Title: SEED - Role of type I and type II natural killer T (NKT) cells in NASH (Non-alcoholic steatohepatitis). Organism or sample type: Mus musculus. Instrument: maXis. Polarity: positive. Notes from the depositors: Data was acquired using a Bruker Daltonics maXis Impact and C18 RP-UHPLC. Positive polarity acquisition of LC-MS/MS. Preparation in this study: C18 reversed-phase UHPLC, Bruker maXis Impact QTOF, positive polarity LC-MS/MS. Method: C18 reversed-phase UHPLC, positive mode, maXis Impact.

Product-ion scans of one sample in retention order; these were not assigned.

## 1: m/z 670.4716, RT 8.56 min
115.0792/2
117.0929/7
175.1380/3
186.1306/3
389.2588/4
429.2848/2
447.3008/5
479.2613/2
505.3341/2
563.3860/3
667.6403/2
668.4546/3
670.4708/100

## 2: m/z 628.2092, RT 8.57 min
73.0491/9
167.0591/9
223.0693/54
224.0695/9
225.0482/29
281.0569/11
285.0164/40
286.0165/11
297.0894/10
299.0691/56
300.0689/19
301.0664/8
355.0782/100
356.0783/35
357.0754/17
359.0366/25
371.1095/22
372.1102/9

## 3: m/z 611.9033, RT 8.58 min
87.0459/38
133.0907/3
203.1325/3
283.2779/2
285.0172/3
299.0678/3
341.2024/10
355.0790/9
356.0746/6
359.2095/3
417.2542/4
475.3031/3
533.3491/4
588.3972/19
588.9014/9
591.3945/4
609.3767/6
611.9037/100

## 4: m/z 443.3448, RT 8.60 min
341.2017/5
399.2439/7
441.3642/14
443.3445/100

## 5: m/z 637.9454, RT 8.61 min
87.0464/100
117.0912/5
145.0911/12
203.1306/12
226.9574/5
233.1781/10
261.1757/7
309.2816/6
390.8624/6
417.2605/7
533.3428/6
617.4177/21
617.9136/14
618.4187/6
635.1641/22
635.4451/15
636.1683/8

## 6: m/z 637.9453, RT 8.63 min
81.0331/6
87.0458/100
88.0489/5
117.0941/8
145.0887/4
200.1260/7
203.1326/11
233.1821/4
261.1764/6
319.2123/5
341.1984/5
359.2104/6
417.2543/6
475.3017/4
617.4188/13
617.9227/11
635.1577/4
635.4448/9

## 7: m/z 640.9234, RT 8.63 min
81.0336/3
87.0463/23
133.0876/1
145.0885/2
203.1324/6
255.1632/2
261.1742/2
341.1995/2
359.2075/1
399.2444/2
417.2553/4
475.2927/2
591.3843/3
617.4175/7
617.9227/4
618.9326/1
639.4227/2
640.9258/100

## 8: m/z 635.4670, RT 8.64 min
81.0326/5
87.0458/100
88.0496/9
117.0934/9
175.1366/6
203.1330/29
233.1799/10
261.1746/9
341.2054/9
359.2114/5
417.2527/12
475.2966/9
533.3417/5
591.3879/8
617.4260/12
633.1618/8
633.4304/9
633.4753/6

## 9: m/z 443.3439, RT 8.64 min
399.2445/8
441.3594/6
443.3429/100

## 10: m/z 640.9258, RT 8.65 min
81.0324/2
87.0462/35
145.0883/2
203.1324/7
261.1737/3
341.1995/4
359.2107/2
399.2414/2
417.2530/4
475.2954/3
515.3293/3
591.3810/3
617.4187/12
617.9201/8
618.4214/3
618.9203/2
639.4194/4
640.9247/100

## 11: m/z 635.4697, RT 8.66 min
87.0459/100
99.0819/11
117.0930/7
145.0882/10
175.1398/15
203.1320/13
233.1794/14
261.1806/7
283.2732/6
311.2977/8
341.2018/9
399.2495/8
417.2520/11
617.4135/7
632.4097/7
633.1558/8
633.4348/14
633.4660/15

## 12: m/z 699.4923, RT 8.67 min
115.0746/2
117.0953/7
175.1375/8
186.1276/4
233.1824/3
291.2235/2
313.2014/2
389.2643/3
390.2596/2
429.2958/2
447.3033/3
505.3441/2
506.3522/2
563.3869/2
564.3932/2
621.4285/2
697.4641/3
699.4944/100

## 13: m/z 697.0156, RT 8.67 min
87.0458/34
115.0783/42
117.0940/100
175.1361/52
176.1401/27
186.1306/35
291.2244/38
311.3033/37
389.2616/58
447.3008/40
487.3301/28
505.3435/35
506.3424/25
563.3878/30
621.4213/23
693.4870/25
694.4761/30
695.4671/25

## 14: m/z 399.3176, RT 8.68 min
397.3090/5
397.3513/5
399.3179/100

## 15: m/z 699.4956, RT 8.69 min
87.0479/3
117.0937/6
157.1076/3
175.1363/8
177.0941/2
186.1285/2
233.1778/3
291.2335/2
309.2892/2
355.0806/2
389.2585/3
447.2952/4
506.3556/2
563.3808/4
621.4355/4
697.4278/2
697.4717/4
699.4919/100

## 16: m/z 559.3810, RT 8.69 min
87.0445/5
157.1247/12
515.3335/5
536.3635/5
536.8716/6
557.3720/5
557.4157/8
559.3807/100

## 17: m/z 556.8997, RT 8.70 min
157.1279/37
223.0697/43
225.0545/25
299.0677/20
355.0784/23
417.2645/26
429.2985/26
536.3705/28
536.8765/20
553.3696/29
553.8602/43
554.3854/83
554.4404/21
554.8850/81
555.3937/100

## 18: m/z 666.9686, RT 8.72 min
87.0465/100
88.0507/8
99.0827/6
117.0930/13
145.0908/7
175.1377/6
203.1330/24
233.1800/7
261.1786/7
319.2178/6
341.2027/8
417.2574/8
475.2937/11
591.3810/6
646.4420/26
646.9454/12
663.4783/16
664.4794/15

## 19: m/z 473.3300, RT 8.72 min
249.0738/26
250.0768/5
251.0534/5
305.1384/57
306.1378/6
307.1099/4
361.2013/100
362.1566/3
362.2058/22
363.1825/6
417.2658/18
418.2705/7
471.3396/46

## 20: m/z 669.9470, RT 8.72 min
87.0462/22
145.0893/2
200.1250/2
203.1326/5
261.1766/3
280.2716/2
341.2025/2
359.2116/1
371.2470/1
417.2519/3
475.2975/2
533.3444/2
646.4426/10
646.9408/5
647.4427/2
647.9474/2
649.4307/3
669.9496/100

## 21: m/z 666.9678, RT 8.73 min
87.0464/100
88.0496/5
117.0938/6
145.0912/6
175.1382/7
200.1270/9
203.1340/19
233.1821/7
261.1757/10
341.2059/8
359.2133/6
417.2561/6
533.3362/5
646.4444/19
646.9481/18
663.4810/16
664.4826/10
665.4664/5

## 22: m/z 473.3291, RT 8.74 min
249.0733/18
305.1367/43
306.1379/9
307.1133/6
361.2009/100
362.2044/24
417.2714/21
418.2691/8
471.2703/4
471.3390/59

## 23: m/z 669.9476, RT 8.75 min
87.0462/21
145.0906/2
200.1292/2
203.1349/5
261.1714/2
341.2055/3
359.2169/3
399.2427/2
417.2579/4
475.3020/3
533.3469/2
591.3888/2
646.4420/10
646.9470/5
647.4286/2
649.4262/2
650.4354/2
669.9488/100

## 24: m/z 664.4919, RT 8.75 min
87.0469/100
88.0507/5
117.0930/13
145.0910/11
175.1379/6
200.1269/8
203.1324/22
341.2029/8
399.2448/7
417.2634/13
475.2964/7
591.3885/9
646.4315/6
646.9465/11
650.6411/5
661.4495/6
662.4288/8
662.4697/11

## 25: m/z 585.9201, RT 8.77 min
99.0818/15
115.0756/25
117.0952/15
157.1271/79
158.1299/21
175.1379/13
215.1671/15
226.9561/13
429.2961/15
451.3918/38
519.2707/16
565.3926/67
565.8974/15
582.3821/22
582.8777/50
583.4119/100
583.9105/63
584.4129/17

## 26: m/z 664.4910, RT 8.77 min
87.0465/100
115.0778/11
117.0934/9
145.0894/11
175.1357/12
203.1325/23
359.2107/10
649.4271/13
661.4050/10
661.4598/17

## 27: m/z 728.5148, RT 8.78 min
117.0943/8
175.1347/6
186.1282/4
233.1808/6
371.2468/3
389.2605/3
505.3438/3
563.3933/3
621.4276/3
679.4647/3
724.8373/6
725.1635/10
725.5096/32
725.8446/21
726.1834/16
726.5112/9
726.8535/4
728.5159/100

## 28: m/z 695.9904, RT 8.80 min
81.0300/6
87.0462/100
117.0936/12
145.0899/8
175.1383/13
200.1272/16
203.1336/31
233.1806/12
261.1745/10
319.2201/7
341.2016/10
417.2505/8
533.3378/6
591.3813/5
649.4264/8
675.4666/10
675.9665/12
693.4888/6

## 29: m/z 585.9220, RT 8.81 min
99.0821/13
157.1298/29
519.2711/22
565.3983/27
565.8906/14
566.3942/14
582.3785/26
582.8811/48
583.4041/100
583.9072/61
584.4098/27

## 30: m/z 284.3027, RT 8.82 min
83.0879/11
84.0810/8
98.1000/4
266.2947/11
284.3032/100

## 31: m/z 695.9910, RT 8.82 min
81.0333/6
87.0465/100
88.0521/7
115.0788/5
117.0928/7
145.0913/8
175.1391/6
200.1296/8
203.1338/22
261.1752/12
319.2221/6
341.2035/6
417.2567/11
475.2987/7
591.3900/6
675.4642/19
675.9659/11
676.4651/6

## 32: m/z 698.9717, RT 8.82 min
87.0462/25
200.1279/3
203.1324/6
223.0689/8
225.0497/5
285.0171/5
299.0712/11
300.0720/3
355.0797/15
356.0789/5
359.0369/9
360.0369/2
371.1124/5
429.1004/4
649.4240/2
675.4634/6
675.9631/4
698.9713/100

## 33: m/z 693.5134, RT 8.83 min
87.0464/100
117.0944/14
175.1374/11
200.1281/7
203.1338/24
233.1834/5
234.1846/5
261.1752/9
341.2032/6
417.2589/12
457.2882/6
475.3004/8
591.3864/6
649.4280/9
675.4694/10
690.4642/7
690.5379/10
691.4714/14

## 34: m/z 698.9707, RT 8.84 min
87.0466/29
200.1266/2
203.1339/5
223.0683/7
225.0499/3
285.0169/7
299.0695/8
341.0237/2
341.2050/3
355.0794/20
356.0783/5
359.0372/8
371.1083/3
429.1028/3
533.3394/2
675.4697/9
675.9647/7
698.9730/100

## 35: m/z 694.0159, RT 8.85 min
81.0318/9
87.0465/100
88.0500/11
117.0946/16
145.0893/7
200.1276/6
203.1323/26
261.1770/9
291.2247/6
341.2053/10
399.2442/6
475.2970/6
533.3391/7
675.4695/16
675.9570/8
690.5300/8
691.4780/17
692.4775/9

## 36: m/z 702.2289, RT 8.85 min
167.0597/3
223.0701/11
225.0486/4
285.0185/7
299.0719/15
300.0681/3
355.0810/22
356.0798/8
357.0758/3
359.0424/9
371.1096/5
429.0988/4
675.9694/8
698.4701/39
698.9722/100
699.4737/57
699.9747/25
700.4801/4

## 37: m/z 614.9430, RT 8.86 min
87.0471/39
99.0836/19
117.0954/13
157.1266/87
177.1213/13
255.1661/18
372.2517/12
479.2598/22
594.4128/25
594.9308/28
611.4076/66
611.9166/75
612.4308/100
612.9315/84
613.4308/34

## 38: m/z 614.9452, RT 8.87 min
99.0826/25
117.0937/24
157.1277/100
158.1317/14
215.1711/13
313.2047/11
353.2395/12
362.8377/17
371.2499/11
479.2560/11
594.4194/32
594.9258/22
596.8907/12
611.4045/66
611.9079/54
612.4239/74
612.9280/47
613.4285/29

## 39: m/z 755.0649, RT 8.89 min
87.0465/25
115.0751/36
117.0943/100
157.1057/31
175.1349/64
186.1274/68
215.1516/23
233.1818/83
371.2517/36
389.2583/30
390.2638/25
487.3267/26
505.3476/53
563.3926/31
603.4227/25
621.4332/43
679.4818/29
738.5270/23

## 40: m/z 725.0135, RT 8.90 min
81.0317/9
87.0465/100
99.0826/10
117.0934/22
175.1375/20
200.1276/15
203.1331/24
233.1835/9
261.1772/8
389.2611/8
409.2757/8
417.2540/10
438.2999/10
447.3021/10
467.3199/9
475.3027/8
704.4897/12
704.9934/8

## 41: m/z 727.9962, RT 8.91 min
87.0463/22
145.0912/2
200.1287/3
203.1325/7
204.1394/2
261.1753/2
341.2040/2
399.2450/2
417.2568/2
533.3481/2
704.4885/6
704.9865/2
724.8287/3
725.1711/5
725.5152/23
725.8524/19
726.1872/12
727.9925/100

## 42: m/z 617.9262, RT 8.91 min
87.0472/6
157.1283/10
216.9305/5
240.9254/6
353.9645/7
456.0045/9
476.0018/9
477.9992/15
540.0215/36
573.3810/6
594.4210/7
594.9239/7
615.5136/6
615.5902/12
617.9252/100

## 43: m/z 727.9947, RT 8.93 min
87.0458/21
145.0889/2
200.1285/3
203.1343/6
261.1758/3
341.2014/2
359.2136/2
417.2561/2
475.3010/2
649.4297/2
704.4915/4
704.9888/3
724.8287/4
725.1661/4
725.5177/14
725.8504/16
726.1841/9
727.9936/100

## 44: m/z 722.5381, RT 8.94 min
81.0322/6
87.0467/100
99.0839/9
117.0944/11
145.0913/6
175.1395/10
200.1254/8
203.1324/28
233.1828/10
261.1780/10
341.1976/10
409.2765/8
417.2559/7
475.2994/6
505.3481/7
679.4832/8
704.4937/10
719.5028/6

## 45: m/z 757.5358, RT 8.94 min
87.0466/3
117.0935/6
175.1374/4
186.1298/4
233.1820/3
313.2047/3
371.2490/2
389.2614/3
447.3022/6
505.3506/5
506.3495/2
563.3884/4
564.3834/2
621.4335/6
679.4741/3
727.4953/7
727.9874/6
757.5415/100

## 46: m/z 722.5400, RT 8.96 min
87.0464/100
117.0962/16
175.1382/15
186.1316/8
200.1297/11
203.1350/14
233.1817/12
261.1793/9
341.2026/7
417.2579/10
467.3221/8
475.3030/10
563.3983/7
591.3942/10
621.4445/8
679.4778/8
704.4918/7
707.4783/9

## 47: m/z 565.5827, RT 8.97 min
90.9793/6
158.9706/10
226.9578/14
281.3040/15
282.2876/99
283.2919/19
299.3182/24
300.3167/9
309.3341/16
310.3204/100
311.3224/16
312.3243/5
327.3455/18
328.3499/5
562.3458/16
563.3429/6
563.4030/10
565.5797/11

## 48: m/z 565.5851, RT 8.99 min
90.9795/10
158.9663/7
226.9582/9
281.3067/19
282.2885/98
283.2949/21
299.3148/24
300.3162/8
309.3366/23
310.3209/100
311.3228/24
327.3475/34
328.3512/4
562.3401/9
563.3894/13
565.5832/15

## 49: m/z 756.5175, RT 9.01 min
87.0466/25
117.0959/2
145.0920/3
200.1267/1
203.1349/7
229.1480/1
233.1830/2
255.1646/1
261.1788/4
359.2181/1
399.2469/2
417.2581/3
733.5189/3
734.0175/2
734.5200/2
754.0219/1
754.5352/2
756.5178/100

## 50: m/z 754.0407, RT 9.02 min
87.0466/100
117.0949/16
145.0910/9
175.1393/10
200.1303/11
203.1346/31
204.1373/6
233.1809/6
261.1767/15
319.2209/11
341.2081/6
417.2581/11
475.3028/10
533.3463/6
733.5165/11
734.0125/10
751.5383/9
754.0369/8

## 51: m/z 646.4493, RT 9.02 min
81.0318/3
157.1286/6
158.1287/3
158.9701/2
295.1949/2
371.2518/2
372.2583/2
479.2656/2
519.2751/5
623.9492/6
646.4480/100

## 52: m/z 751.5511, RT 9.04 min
87.0453/100
117.0928/18
145.0885/18
157.1218/6
175.1334/9
200.1237/14
203.1322/29
229.1477/5
261.1738/11
319.2182/6
399.2384/8
417.2563/10
475.2991/10
533.3383/11
707.4615/6
733.4927/5
748.5073/7
749.4861/9

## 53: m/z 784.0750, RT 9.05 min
87.0442/42
117.0917/92
157.1038/34
157.1248/42
175.1356/77
186.1280/37
215.1494/50
233.1796/61
389.2527/40
445.2826/22
447.2978/100
448.3061/30
505.3490/39
563.3879/87
621.4271/68
679.4694/41
737.5031/27
738.5099/22

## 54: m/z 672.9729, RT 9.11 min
87.0445/21
99.0797/40
115.0749/19
157.1232/100
158.9660/13
215.1660/17
371.2421/16
646.9354/15
652.4435/35
652.9501/26
653.4534/13
669.4313/81
669.9338/100
670.4473/63
670.7889/17
670.9552/30
671.4406/16
671.4692/20

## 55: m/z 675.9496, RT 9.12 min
99.0781/3
115.0765/2
157.1224/13
158.1251/2
177.1175/5
206.1399/3
215.1669/4
295.1887/3
353.2236/2
371.2396/3
469.3093/3
652.4529/8
652.9412/3
674.1104/3
675.9517/100

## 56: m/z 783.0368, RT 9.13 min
87.0442/100
99.0806/6
117.0903/17
145.0871/13
157.1226/6
175.1329/10
200.1222/9
203.1285/29
233.1759/13
258.1646/7
261.1694/10
319.2129/8
341.1987/7
357.0637/6
358.0667/8
475.2864/8
779.5125/8
781.1898/16

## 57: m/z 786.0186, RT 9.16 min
87.0445/20
145.0855/2
200.1232/5
203.1297/6
229.1430/3
261.1709/3
319.2142/2
341.1960/3
417.2424/2
475.2866/3
762.5089/2
763.0166/2
765.5039/2
783.0348/2
783.1965/2
783.5349/3
784.1960/2
786.0171/100

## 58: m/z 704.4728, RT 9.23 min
99.0811/3
157.1230/15
158.9642/5
177.1216/2
206.1406/2
215.1655/2
216.9210/2
226.9517/15
362.9264/2
371.2455/3
429.2888/2
681.4695/5
700.9699/2
702.4568/2
704.4713/100

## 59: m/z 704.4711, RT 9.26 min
99.0803/2
115.0726/2
157.1230/8
158.9652/4
177.1206/2
226.9518/7
273.2062/2
371.2425/3
681.4718/4
681.9667/3
704.4707/100

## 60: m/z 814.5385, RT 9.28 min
87.0444/22
117.0919/3
145.0866/2
175.1348/2
200.1226/3
203.1288/9
229.1441/3
233.1765/2
258.1678/2
261.1710/4
417.2494/2
447.2949/2
475.2873/3
505.3338/2
679.4587/2
792.0338/2
812.5621/3
814.5399/100
